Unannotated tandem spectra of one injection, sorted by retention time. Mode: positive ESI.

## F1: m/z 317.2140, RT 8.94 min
70.0653  3
72.0809  2
84.0809  2
85.0649  2
86.0966  9
120.0807  1
129.1018  16
140.8789  1
159.0645  6
160.0676  2
176.0911  14
177.0947  11
184.2015  1
186.1228  2
216.1222  33
217.1253  56
261.1512  2
317.2137  100

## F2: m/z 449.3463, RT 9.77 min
74.0967  100
86.0964  12
104.0527  36
353.8428  6

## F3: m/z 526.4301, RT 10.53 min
67.0047  16
74.0967  24
210.1479  6
277.2471  4
323.1626  5
336.2256  4
386.9738  3
435.3312  47
453.3419  100

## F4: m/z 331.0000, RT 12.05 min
59.8925  2
72.9157  1
98.9842  100
174.9908  3
176.9882  13
285.0828  2

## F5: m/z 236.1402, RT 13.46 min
58.0389  1
67.8911  1
67.8942  1
96.0210  8
96.9997  1
108.8838  1
123.1163  8
136.0518  68
142.1221  85
174.0892  1
180.0780  6
208.0114  1
236.1402  100

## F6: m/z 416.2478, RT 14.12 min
67.8925  6
67.8958  6
74.0967  29
89.0597  5
103.0208  5
105.0368  13
121.0315  41
139.0419  64
251.1670  26
259.0655  22
261.8123  5
371.1900  100

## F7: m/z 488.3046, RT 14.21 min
74.0967  100
105.0365  5
121.0317  7
139.0417  7
147.0467  6
149.0628  7
165.0573  11
183.0679  11
209.0829  2
217.1613  6
233.1556  1
251.1665  5
277.1825  2
285.0813  2
303.0916  6
353.1820  3
415.1610  2
415.2167  48

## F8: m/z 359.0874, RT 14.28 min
145.0515  25
160.0389  1
172.0384  2
173.0463  13
187.0494  28
212.0572  1
227.0432  2
258.0628  4
288.0859  1
302.0905  1
303.0993  1
315.0961  1
316.0772  2
317.0913  1
330.0865  2
331.0912  5
342.0875  2
359.0876  100

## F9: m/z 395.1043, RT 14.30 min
66.9531  5
106.8446  5
160.0375  6
174.0542  5
175.0498  6
230.0613  8
246.0610  24
247.0663  38
252.1207  6
273.7393  6
343.0901  13
344.0966  100
345.0801  50
359.0830  23
360.0913  21

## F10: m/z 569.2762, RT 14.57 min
111.0418  3
169.9296  3
211.1297  12
259.0967  17
260.1042  30
261.1119  50
272.7567  3
331.1535  100
378.1129  4
380.1282  16
381.1357  50
569.2758  27

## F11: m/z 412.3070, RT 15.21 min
52.0266  1
61.9536  1
74.0967  100
88.0485  2
227.0933  21
280.1996  2
339.2183  18
348.6631  1

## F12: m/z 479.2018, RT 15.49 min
50.9027  2
109.9153  2
189.1258  16
191.1421  100
233.1529  16
307.1904  15

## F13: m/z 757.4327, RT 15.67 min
183.0980  4
227.1246  5
255.1555  5
287.1457  6
299.1808  15
343.2072  26
349.1634  16
387.2340  53
393.1896  28
431.2588  70
431.3109  6
436.2078  22
437.2154  33
475.2885  28
480.2335  17
481.2411  55
525.2663  14
757.4338  100

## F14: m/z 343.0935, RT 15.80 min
67.9049  1
144.0437  2
145.0516  24
171.0544  26
172.0383  4
173.0462  13
211.0486  1
227.9416  1
237.8403  1
240.2308  35
242.0676  1
272.0917  1
273.0962  1
286.0977  1
300.0875  1
314.0894  1
315.0959  5
343.0922  100

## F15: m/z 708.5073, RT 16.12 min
68.0381  2
89.0598  2
102.9436  2
103.8894  2
220.8696  2
439.2001  10
447.9623  2
495.2635  100
551.3257  73
607.3898  29

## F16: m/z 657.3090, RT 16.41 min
211.1288  12
259.0964  13
260.1045  31
261.1117  56
263.0373  15
331.1530  100
348.1370  8
349.1456  14
379.1205  14
380.1271  34
381.1359  85
419.1873  50
451.1772  45
468.1555  13
469.1722  26
500.1513  17
501.1614  25
657.3121  36

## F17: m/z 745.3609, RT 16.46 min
111.0408  3
183.0983  6
184.0732  5
199.0938  5
255.1560  5
263.0361  5
299.1833  53
347.1485  24
348.1565  40
349.1653  70
419.2048  100
467.1744  15
468.1795  46
469.1862  88
539.2313  24
588.2036  14
589.2122  21
745.3570  14

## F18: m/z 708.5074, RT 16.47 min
51.0501  2
74.0967  3
89.0419  2
121.0315  2
164.8260  2
202.8450  2
324.3411  2
421.2248  2
439.2011  13
495.2639  100
544.2202  2
551.3262  78
585.8932  2
607.3881  22
622.2211  2
635.3265  2
637.0968  2
663.4473  2

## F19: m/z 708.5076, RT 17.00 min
439.2030  9
495.2637  100
551.3262  80
607.3886  27
663.4487  3

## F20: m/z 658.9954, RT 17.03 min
98.9841  100
159.9310  2
174.9913  23
176.9883  22
206.9559  2
250.9984  2
252.9948  2
304.8790  2
490.8808  2
505.5959  2
536.3251  2
563.1813  2
636.6552  2

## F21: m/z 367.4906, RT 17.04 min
53.0028  6
77.0156  100
79.0125  12
98.9841  31
182.0110  4
234.9071  7
274.9394  11
292.9479  23
310.9144  25
314.9724  7
328.9236  12
332.9805  23
346.8944  9
350.9450  26

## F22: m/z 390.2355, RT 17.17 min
57.0704  100
222.1229  3
223.1076  1
306.1796  62
349.1239  8
390.2373  12

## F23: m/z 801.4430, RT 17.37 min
81.9732  3
183.0992  3
243.1145  3
250.0725  3
271.1514  5
287.1448  3
431.2598  6
475.2852  100
522.0492  3
523.2504  5
524.2605  53
525.2678  91
546.2592  3
595.3090  46
635.9407  3
644.2825  15
645.2949  21
801.4402  13

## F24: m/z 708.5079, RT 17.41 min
67.9006  1
439.1991  10
495.2638  100
551.3264  73
607.3882  25
663.4526  2

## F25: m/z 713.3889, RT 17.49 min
111.0415  4
155.0674  2
183.0982  2
199.0930  4
227.1244  5
243.1194  2
255.1544  2
271.1500  6
315.1771  4
343.2067  6
387.2334  100
435.1999  22
436.2084  55
437.2162  92
507.2576  67
556.2334  25
557.2399  36
713.3901  20

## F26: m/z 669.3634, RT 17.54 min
183.0991  3
299.1808  3
343.2074  76
391.1737  22
392.1829  47
393.1897  100
463.2307  82
484.1408  3
512.2059  27
513.2154  34
669.3631  31

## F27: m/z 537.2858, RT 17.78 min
122.0808  2
139.0726  1
167.1031  1
183.0988  5
192.9954  1
211.1297  13
259.0962  19
260.1043  30
261.1120  100
299.1630  15
331.1536  65
348.1368  2
349.1463  35
380.1280  23
381.1356  39
537.2864  57

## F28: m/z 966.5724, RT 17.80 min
89.0421  8
91.0283  6
119.0629  6
217.1618  11
265.1455  8
283.1560  7
472.5192  6
515.3053  100
721.5803  7
763.7458  8
952.2614  8

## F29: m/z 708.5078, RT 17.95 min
439.2024  11
495.2637  100
551.3262  78
607.3885  26
663.4488  4

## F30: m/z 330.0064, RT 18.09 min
67.9054  2
97.9087  1
98.9841  100
174.9911  3
175.9948  2
176.9884  2
211.0064  1
250.0631  5
257.0706  11
280.0729  14
309.9711  1

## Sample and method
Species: Pseudoalteromonas denitrificans
Mass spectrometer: Q Exactive Plus
Preparation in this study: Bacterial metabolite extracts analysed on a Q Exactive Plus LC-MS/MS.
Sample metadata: setting: Wadden Sea isolate; material: bacterial metabolite extract
Project: microbeMASST submission MPI Bremen
Tags: Bacteria, Metabolite extract
